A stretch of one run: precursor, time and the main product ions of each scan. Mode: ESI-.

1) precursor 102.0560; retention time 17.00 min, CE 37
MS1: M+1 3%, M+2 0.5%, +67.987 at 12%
72.3453:31 102.0561:100

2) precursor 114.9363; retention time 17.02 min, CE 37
51.6463:2 53.8660:2 55.4759:3 63.4995:3 65.5355:3 72.3530:3 72.3565:2 79.5932:3 90.6887:3 114.9362:100

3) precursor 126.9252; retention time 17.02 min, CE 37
126.9050:100 127.0482:1

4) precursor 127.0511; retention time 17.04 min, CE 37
126.9051:100 127.0492:1

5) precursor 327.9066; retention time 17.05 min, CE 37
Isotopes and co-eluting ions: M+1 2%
126.9051:100

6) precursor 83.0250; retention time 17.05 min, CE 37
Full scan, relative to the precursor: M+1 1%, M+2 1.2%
52.3125:2 56.7993:2 71.9860:4 72.3695:2 75.2099:2 83.0251:100

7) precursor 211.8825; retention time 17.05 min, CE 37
64.3189:3 76.2992:2 78.4355:2 90.6122:2 125.5279:2 126.9051:100 186.4188:3 211.8834:10

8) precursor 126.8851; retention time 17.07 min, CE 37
126.9051:100

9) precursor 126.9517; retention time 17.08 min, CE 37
126.9051:100

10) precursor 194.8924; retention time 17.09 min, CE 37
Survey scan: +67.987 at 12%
71.0282:3 126.9051:100 194.8926:4

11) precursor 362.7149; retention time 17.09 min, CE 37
77.8912:7 126.9049:89 229.9185:9 362.7146:100

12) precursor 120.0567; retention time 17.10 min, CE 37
54.8952:6 69.9057:6 97.2129:5 120.0569:100

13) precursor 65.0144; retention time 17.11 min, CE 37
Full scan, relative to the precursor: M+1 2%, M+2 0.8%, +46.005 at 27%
64.0066:6 65.0145:100

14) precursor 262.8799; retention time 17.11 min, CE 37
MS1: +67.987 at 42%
62.1996:6 64.2537:6 64.4493:6 72.3523:8 107.4932:5 111.5551:5 126.9050:100 194.8926:36

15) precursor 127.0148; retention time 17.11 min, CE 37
126.9049:100 127.0487:1

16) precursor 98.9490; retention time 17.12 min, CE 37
82.9542:4 98.9492:100

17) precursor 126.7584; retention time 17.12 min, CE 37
126.9051:100 127.0491:1

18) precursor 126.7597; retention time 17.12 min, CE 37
126.9051:100 127.0496:1

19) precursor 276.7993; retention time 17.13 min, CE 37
126.9051:100 276.7994:93

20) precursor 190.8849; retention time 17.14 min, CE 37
51.6730:3 57.6397:3 59.9814:2 62.7091:3 68.2890:3 72.3422:5 72.3458:3 83.2437:3 131.3794:3 174.8897:42 190.8848:100

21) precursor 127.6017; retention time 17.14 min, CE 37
61.3809:86 66.4999:100 73.7144:94 108.8324:85 120.0333:96

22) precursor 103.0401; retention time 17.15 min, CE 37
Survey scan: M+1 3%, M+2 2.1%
53.1297:3 59.0137:100 63.3099:3 70.4643:3 71.6482:12 94.6794:3 96.6389:3 103.0401:16

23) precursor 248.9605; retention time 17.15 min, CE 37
98.9491:100 112.9857:4 126.9050:11

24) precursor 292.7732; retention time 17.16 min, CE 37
126.9050:100 292.7733:36

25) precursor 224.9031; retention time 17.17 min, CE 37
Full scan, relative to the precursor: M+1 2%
71.7032:5 126.9051:100

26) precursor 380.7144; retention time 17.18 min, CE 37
126.9049:100 380.7149:14

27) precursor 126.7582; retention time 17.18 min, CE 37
126.9050:100 127.0494:1

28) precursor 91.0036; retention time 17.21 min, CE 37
71.6329:100 72.2138:24 81.4920:20

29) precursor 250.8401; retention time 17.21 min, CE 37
100.9461:100 126.9050:12 250.8400:15

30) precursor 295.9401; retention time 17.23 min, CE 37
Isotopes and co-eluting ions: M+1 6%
126.9051:100 146.0460:7 295.9402:4

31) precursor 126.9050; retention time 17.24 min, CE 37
126.9050:100

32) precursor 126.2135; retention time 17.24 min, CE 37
54.3335:19 55.1214:23 71.1193:23 71.2911:40 71.2946:99 73.4617:21 73.6105:24 88.7244:22 89.7589:19 97.3833:30 126.2112:100

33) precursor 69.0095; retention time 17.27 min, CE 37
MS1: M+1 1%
51.0063:3 53.0021:3 69.0094:100

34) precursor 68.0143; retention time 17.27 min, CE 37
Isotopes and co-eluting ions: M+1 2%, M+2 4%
50.0033:77 54.2699:2 61.8664:2 65.9985:3 68.0141:100

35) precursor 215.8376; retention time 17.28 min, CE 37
59.0137:3 101.0577:2 126.9052:51 139.0427:3 215.8379:100

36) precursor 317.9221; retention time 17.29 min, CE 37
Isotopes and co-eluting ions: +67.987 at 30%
126.9050:100

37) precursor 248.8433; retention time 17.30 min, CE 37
98.9491:100 112.9856:4 126.9051:9 248.8435:15

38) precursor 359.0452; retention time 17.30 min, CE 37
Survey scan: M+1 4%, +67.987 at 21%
100.0406:26 140.0333:2 168.0279:77 359.0455:100

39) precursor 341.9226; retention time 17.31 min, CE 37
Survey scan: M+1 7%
72.3740:3 126.9051:100

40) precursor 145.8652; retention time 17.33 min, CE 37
102.0560:100 128.0353:38

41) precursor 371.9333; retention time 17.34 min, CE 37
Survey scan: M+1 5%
126.9051:100

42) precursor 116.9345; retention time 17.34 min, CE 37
73.0295:88 90.0099:23 116.9348:100

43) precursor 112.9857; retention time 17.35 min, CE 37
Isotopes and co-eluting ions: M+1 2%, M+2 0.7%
55.0245:5 68.9958:100 74.0245:5 84.9907:10

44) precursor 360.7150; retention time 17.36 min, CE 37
59.5998:6 97.7168:6 126.9051:56 176.8591:7 360.7157:100

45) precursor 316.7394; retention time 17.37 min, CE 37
112.9859:6 126.9053:28 132.9395:3 147.0502:3 239.8026:3 316.7391:100

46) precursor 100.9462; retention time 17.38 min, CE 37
84.9512:4 100.9461:100

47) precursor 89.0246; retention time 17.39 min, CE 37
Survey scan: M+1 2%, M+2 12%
52.6330:6 56.2899:6 61.9666:6 62.4165:6 72.9491:10 78.5238:6 89.0246:100

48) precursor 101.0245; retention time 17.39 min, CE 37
84.9512:100

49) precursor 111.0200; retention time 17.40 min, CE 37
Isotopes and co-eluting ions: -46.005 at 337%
64.0191:5 70.0613:5 78.9591:100 111.0198:10

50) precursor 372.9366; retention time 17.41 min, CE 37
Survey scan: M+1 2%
71.1003:3 71.1039:13 126.9052:100

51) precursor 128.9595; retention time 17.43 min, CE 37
73.9412:100 85.0293:84 86.0296:72

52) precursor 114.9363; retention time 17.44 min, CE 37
73.0408:3 94.9766:3 105.0211:3 114.9363:100

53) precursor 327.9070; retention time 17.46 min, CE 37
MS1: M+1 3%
126.9051:100

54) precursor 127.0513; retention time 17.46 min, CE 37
126.9052:100 127.0483:1

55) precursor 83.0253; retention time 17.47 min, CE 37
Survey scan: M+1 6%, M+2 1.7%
64.1328:2 67.0114:2 72.7722:2 83.0251:100

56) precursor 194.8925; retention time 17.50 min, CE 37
126.9052:100 194.8926:2

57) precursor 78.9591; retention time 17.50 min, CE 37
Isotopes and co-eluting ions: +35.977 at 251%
53.7955:1 64.6935:1 67.1316:1 72.3544:3 78.9591:100

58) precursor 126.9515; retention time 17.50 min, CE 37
126.9051:100

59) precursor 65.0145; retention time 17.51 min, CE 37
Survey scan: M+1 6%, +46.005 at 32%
64.0066:5 65.0145:100

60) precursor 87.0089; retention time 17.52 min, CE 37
50.8014:82 56.6658:85 60.0540:95 66.7049:88 74.6308:96 75.3357:88 87.0084:100

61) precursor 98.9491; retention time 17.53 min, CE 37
82.9543:4 98.9491:100

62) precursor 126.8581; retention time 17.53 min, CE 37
126.9051:100 127.0513:1

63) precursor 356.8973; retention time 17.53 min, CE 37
52.8658:5 53.3096:5 55.7092:4 65.5014:6 73.0410:5 89.3582:5 102.1620:6 119.2440:5 121.7241:5 126.9052:100 128.2057:5 141.9859:4 154.5962:4 212.6986:5

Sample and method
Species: Mus musculus
Mass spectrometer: Thermo Q Exactive Plus Orbitrap
Genotype: GLS2 knockout
Material: primary hepatocytes
Time: 60 min after glutamine
Treatment: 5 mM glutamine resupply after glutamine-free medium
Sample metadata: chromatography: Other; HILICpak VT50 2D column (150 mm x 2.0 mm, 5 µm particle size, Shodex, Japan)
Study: GLS2KO vs WT mouse hepatocytes
